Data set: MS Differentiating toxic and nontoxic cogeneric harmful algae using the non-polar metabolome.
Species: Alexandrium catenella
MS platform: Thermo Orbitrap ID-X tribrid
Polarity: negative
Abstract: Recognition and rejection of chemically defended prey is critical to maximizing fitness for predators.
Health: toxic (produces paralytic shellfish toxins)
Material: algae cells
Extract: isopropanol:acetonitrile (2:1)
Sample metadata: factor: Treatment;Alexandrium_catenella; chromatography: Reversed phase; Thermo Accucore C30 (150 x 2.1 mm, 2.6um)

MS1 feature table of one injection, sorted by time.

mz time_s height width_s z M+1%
1001.565 239 1.4e5 6 1 77
772.513 239 1.4e5 4 1 48
964.606 239 1.1e5 10 - -
849.518 239 8.8e4 4 1 37
1107.318 239 8.6e4 4 - -
597.452 239 8.5e4 4 - -
1239.971 239 2.4e5 3 1 97
864.546 239 1.4e5 4 1 63
951.506 239 1.0e5 6 1 62
937.587 239 8.7e4 9 1 56
977.601 239 8.5e4 7 1 63
766.491 239 8.3e4 4 - -
981.487 240 3.4e5 4 1 58
712.492 240 3.2e5 4 1 43
889.530 240 2.8e5 5 1 55
486.428 240 2.7e5 5 1 31
1592.076 240 1.1e5 3 1 89
769.547 240 9.8e4 4 - -
750.552 240 8.4e4 6 - -
883.848 240 4.0e5 3 1 63
159.975 240 2.5e5 6 - -
911.482 240 1.9e5 4 1 75
691.490 240 1.6e5 6 - -
1409.958 240 1.2e5 4 1 116
784.574 240 1.2e5 4 - -
156.981 240 1.1e5 6 - -
918.547 240 8.5e4 11 - -
811.514 241 2.2e5 6 1 38
308.998 241 1.8e5 14 - -
1035.627 241 1.6e5 4 1 65
369.035 241 9.1e4 32 - -
977.567 241 8.4e4 3 - -
368.998 241 7.8e4 7 - -
912.582 241 2.2e5 7 - -
949.570 241 1.6e5 3 1 44
792.285 241 9.7e4 4 - -
581.420 241 8.2e4 5 - -
686.477 241 7.8e4 2 - -
917.544 242 1.5e5 6 - -
839.514 242 1.1e5 3 1 56
1035.528 242 9.0e4 4 - -
719.466 242 8.2e4 10 - -
1025.254 243 2.9e5 4 1 71
889.577 243 2.1e5 6 1 57
875.562 243 2.1e5 4 1 52
1173.762 243 1.2e5 4 1 111
401.005 243 9.7e4 12 - -
914.598 243 8.6e4 3 1 75
585.420 243 7.7e4 6 - -
549.527 244 2.0e5 5 1 37
1221.783 244 1.6e5 4 1 83
734.498 244 1.3e5 4 - -
910.561 244 9.8e4 6 1 68
896.626 244 8.1e4 4 1 83
931.583 244 9.2e4 7 1 57
463.023 244 7.9e4 21 - -
700.477 245 2.5e5 8 1 37
796.594 245 1.9e5 5 1 57
368.999 245 9.9e4 6 - -
1610.018 245 1.7e5 3 1 68
904.571 245 1.4e5 3 - -
930.493 245 9.0e4 4 - -
1617.113 245 8.3e4 2 - -
1588.036 246 4.0e5 4 1 111
1593.111 246 1.8e5 4 1 115
882.559 246 1.7e5 5 1 83
760.520 246 1.2e5 3 - -
1448.033 246 1.0e5 3 1 81
417.000 246 8.2e4 16 - -
935.555 246 3.3e5 4 - -
1015.529 246 3.1e5 3 1 90
1381.006 246 2.7e5 3 1 94
689.488 246 2.6e5 4 1 43
667.527 246 2.3e5 4 1 37
797.516 246 2.0e5 4 - -
1013.514 246 1.7e5 4 1 78
963.603 246 1.7e5 15 - -
1048.504 246 1.2e5 3 1 76
933.539 246 9.6e4 9 - -
949.534 246 8.6e4 6 1 59
655.473 246 7.9e4 3 - -
969.524 246 7.7e4 7 - -
199.805 247 3.2e5 4 - -
971.503 247 3.0e5 4 1 69
170.833 247 1.9e5 4 - -
495.454 247 1.9e5 3 1 42
929.489 247 1.7e5 6 - -
231.932 247 1.5e5 6 - -
933.575 247 1.2e5 3 1 79
153.868 247 9.7e4 3 - -
721.498 247 8.4e4 4 - -
399.026 247 7.8e4 12 - -
873.537 247 7.7e4 4 1 88
775.496 248 4.7e5 3 1 55
759.518 248 3.9e5 5 1 37
731.489 248 2.4e5 4 1 71
649.480 248 1.5e5 5 - -
991.581 248 1.5e5 5 1 63
995.632 248 1.5e5 4 1 67
1151.956 248 1.4e5 3 1 64
168.836 248 1.3e5 4 - -
774.500 248 1.2e5 4 - -
1041.545 248 1.2e5 7 1 90
172.830 248 1.1e5 4 - -
811.513 248 8.1e4 8 - -
936.558 248 2.0e5 4 - -
817.547 248 1.4e5 4 1 38
600.440 248 1.4e5 3 - -
200.859 248 1.3e5 6 - -
893.545 248 1.3e5 7 1 45
173.435 248 1.3e5 11 - -
513.020 248 9.5e4 6 - -
746.467 249 3.6e5 8 - -
1571.055 249 3.0e5 3 1 84
814.525 249 1.6e5 4 - -
1059.592 249 1.2e5 3 1 58
880.550 249 9.7e4 5 - -
1230.983 249 9.0e4 3 - -
733.503 249 7.9e4 4 - -
999.534 249 2.0e5 7 1 97
909.527 249 8.7e4 3 - -
678.456 249 8.2e4 4 - -
852.548 249 7.9e4 4 - -
812.509 250 2.4e5 4 1 47
776.532 250 1.9e5 5 1 55
728.507 250 2.3e5 6 1 50
892.541 250 2.1e5 4 - -
1600.078 250 2.1e5 3 1 96
1125.714 250 2.1e5 5 1 63
827.500 250 1.9e5 5 - -
958.512 250 8.8e4 6 - -
1598.074 250 8.3e4 3 1 108
762.508 250 8.2e4 3 - -
936.515 251 2.8e5 5 1 52
823.499 251 1.1e5 8 1 56
397.010 251 8.4e4 29 - -
487.020 252 1.3e5 87 - -
665.511 252 9.4e4 9 - -
856.511 252 8.9e4 3 1 56
247.000 252 8.4e4 48 - -
1177.767 252 8.4e4 3 - -
861.560 253 2.3e5 6 1 50
915.546 253 9.4e4 4 1 53
1666.962 253 8.1e4 5 - -
583.414 253 1.1e5 4 - -
906.557 253 9.3e4 4 1 79
952.546 253 7.8e4 4 - -
800.545 254 3.6e5 4 1 47
764.568 254 2.7e5 4 1 43
724.573 254 2.3e5 5 1 46
924.551 254 1.7e5 4 1 56
792.561 254 1.5e5 4 1 45
505.011 254 1.1e5 52 - -
583.038 254 9.3e4 40 - -
838.550 254 8.0e4 4 - -
908.611 254 1.6e5 5 1 61
1050.520 254 1.1e5 5 1 76
593.082 254 8.3e4 15 - -
620.489 255 2.4e5 4 1 44
946.549 255 1.2e5 4 1 91
917.544 255 2.9e5 6 1 48
846.610 255 2.2e5 4 1 64
688.477 255 1.2e5 4 - -
734.467 255 9.7e4 5 - -
595.021 255 8.3e4 17 - -
499.020 255 8.1e4 22 - -
711.484 255 8.0e4 5 - -
675.465 256 3.3e5 4 1 37
1029.597 256 1.8e5 6 1 77
821.467 256 1.7e5 4 1 48
609.484 256 1.7e5 5 1 45
758.579 256 1.6e5 4 1 43
495.454 256 1.4e5 6 - -
707.489 256 1.1e5 4 - -
569.022 256 1.0e5 50 - -
789.511 256 9.7e4 5 - -
610.505 256 9.5e4 8 1 50
385.010 256 8.0e4 35 - -
751.496 256 4.1e5 5 1 47
787.514 256 3.6e5 5 - -
1057.576 256 2.3e5 4 1 82
383.353 256 2.3e5 13 - -
828.621 256 2.0e5 4 1 50
933.517 256 1.2e5 6 - -
551.034 256 9.4e4 32 - -
743.452 256 9.1e4 6 - -
949.621 256 8.6e4 6 - -
479.091 256 8.3e4 33 - -
750.500 257 1.0e5 5 - -
1125.564 257 9.9e4 4 1 77
579.027 257 9.7e4 19 - -
872.554 257 8.9e4 4 - -
244.986 257 8.6e4 35 - -
368.999 257 8.4e4 7 - -
663.495 258 2.6e5 6 1 53
911.520 258 2.6e5 5 1 77
1041.545 258 1.3e5 8 1 72
326.988 258 8.9e4 87 - -
819.484 258 8.9e4 5 - -
1065.635 258 8.8e4 4 - -
